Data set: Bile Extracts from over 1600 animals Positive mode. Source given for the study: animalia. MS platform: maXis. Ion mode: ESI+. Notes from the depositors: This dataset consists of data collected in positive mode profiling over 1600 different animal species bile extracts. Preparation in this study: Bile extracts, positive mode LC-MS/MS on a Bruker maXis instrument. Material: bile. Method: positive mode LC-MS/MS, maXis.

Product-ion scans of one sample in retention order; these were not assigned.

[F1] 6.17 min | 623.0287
331.9519 : 14% / 351.2510 : 12% /
351.9635 : 9% / 353.9579 : 7% /
393.9670 : 19% / 413.9767 : 16% /
415.9726 : 17% / 455.9840 : 16% /
475.9933 : 23% / 477.9887 : 44% /
540.0059 : 91% / 541.0010 : 11% /
558.0169 : 34% / 623.0308 : 100%

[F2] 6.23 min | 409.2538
107.0823 : 2% / 133.0968 : 2% /
135.1196 : 2% / 163.1498 : 2% /
185.1111 : 2% / 185.1326 : 3% /
245.1858 : 3% / 303.2366 : 3% /
304.2432 : 2% / 319.0648 : 2% /
393.2306 : 2% / 407.2119 : 2% /
407.2602 : 3% / 409.2520 : 100%

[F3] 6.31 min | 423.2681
119.0821 : 4% / 133.1007 : 7% /
145.1035 : 7% / 146.9673 : 4% /
161.1359 : 4% / 175.1447 : 4% /
185.1370 : 4% / 191.1759 : 4% /
213.1615 : 3% / 221.0564 : 6% /
363.3145 : 5% / 421.2256 : 4% /
421.2896 : 5% / 423.2701 : 100%

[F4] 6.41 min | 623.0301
331.9519 : 16% / 347.2154 : 10% /
351.9605 : 11% / 393.9691 : 20% /
413.9749 : 12% / 415.9655 : 10% /
455.9893 : 21% / 457.9843 : 8% /
475.9938 : 29% / 477.9872 : 40% /
540.0056 : 94% / 541.0175 : 15% /
558.0133 : 42% / 623.0322 : 100%

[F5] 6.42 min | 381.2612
124.1202 : 5% / 134.1092 : 5% /
159.1149 : 8% / 171.1216 : 5% /
173.0962 : 5% / 189.1291 : 8% /
197.0553 : 5% / 197.0813 : 6% /
210.1492 : 6% / 249.2225 : 5% /
257.2025 : 5% / 340.2019 : 6% /
379.2125 : 6% / 381.2609 : 100%

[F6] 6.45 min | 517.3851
109.0996 : 8% / 133.0982 : 5% /
195.1109 : 5% / 199.1461 : 9% /
208.0667 : 8% / 209.1331 : 7% /
227.1431 : 4% / 337.2574 : 9% /
375.2449 : 5% / 462.2565 : 9% /
463.2653 : 7% / 514.3381 : 5% /
515.3682 : 60% / 517.3801 : 100%

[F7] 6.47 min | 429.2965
121.0982 : 7% / 126.0966 : 5% /
147.0815 : 5% / 157.0641 : 5% /
179.1774 : 6% / 190.1618 : 9% /
260.0890 : 5% / 275.1751 : 6% /
335.1667 : 5% / 341.2041 : 6% /
370.1995 : 7% / 410.3644 : 6% /
427.3023 : 9% / 429.2963 : 100%

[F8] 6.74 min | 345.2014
95.0749 : 72% / 105.0265 : 75% /
107.0739 : 76% / 109.0913 : 61% /
121.0873 : 62% / 133.0683 : 60% /
134.0950 : 67% / 135.1194 : 63% /
147.0794 : 73% / 147.1163 : 71% /
225.1226 : 60% / 237.2120 : 100% /
297.2561 : 62%

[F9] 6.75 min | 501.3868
124.0808 : 3% / 133.0934 : 3% /
173.1098 : 3% / 188.1490 : 3% /
201.1649 : 3% / 329.2197 : 3% /
435.2222 : 3% / 465.2770 : 4% /
466.3529 : 4% / 484.3545 : 4% /
498.3460 : 5% / 499.3215 : 5% /
499.3757 : 33% / 501.3882 : 100%

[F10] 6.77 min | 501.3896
112.1160 : 7% / 203.1424 : 4% /
205.1691 : 4% / 206.9568 : 4% /
219.0675 : 4% / 309.2504 : 6% /
310.1497 : 4% / 462.2664 : 4% /
464.2480 : 4% / 498.3215 : 4% /
498.3863 : 4% / 499.3037 : 13% /
499.3707 : 59% / 501.3903 : 100%

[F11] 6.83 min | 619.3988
147.0431 : 11% / 189.1652 : 8% /
203.1791 : 9% / 289.9441 : 10% /
331.9584 : 7% / 393.9693 : 25% /
413.9740 : 13% / 415.9744 : 9% /
455.9890 : 17% / 457.9856 : 7% /
475.9931 : 22% / 477.9861 : 35% /
540.0099 : 100% / 558.0167 : 31%

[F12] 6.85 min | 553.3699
117.0323 : 6% / 127.0306 : 6% /
132.0994 : 6% / 177.0563 : 8% /
178.0535 : 10% / 184.0623 : 17% /
191.0705 : 8% / 366.2701 : 6% /
391.2469 : 7% / 419.3189 : 6% /
519.3229 : 10% / 551.2902 : 11% /
551.3477 : 14% / 553.3765 : 100%
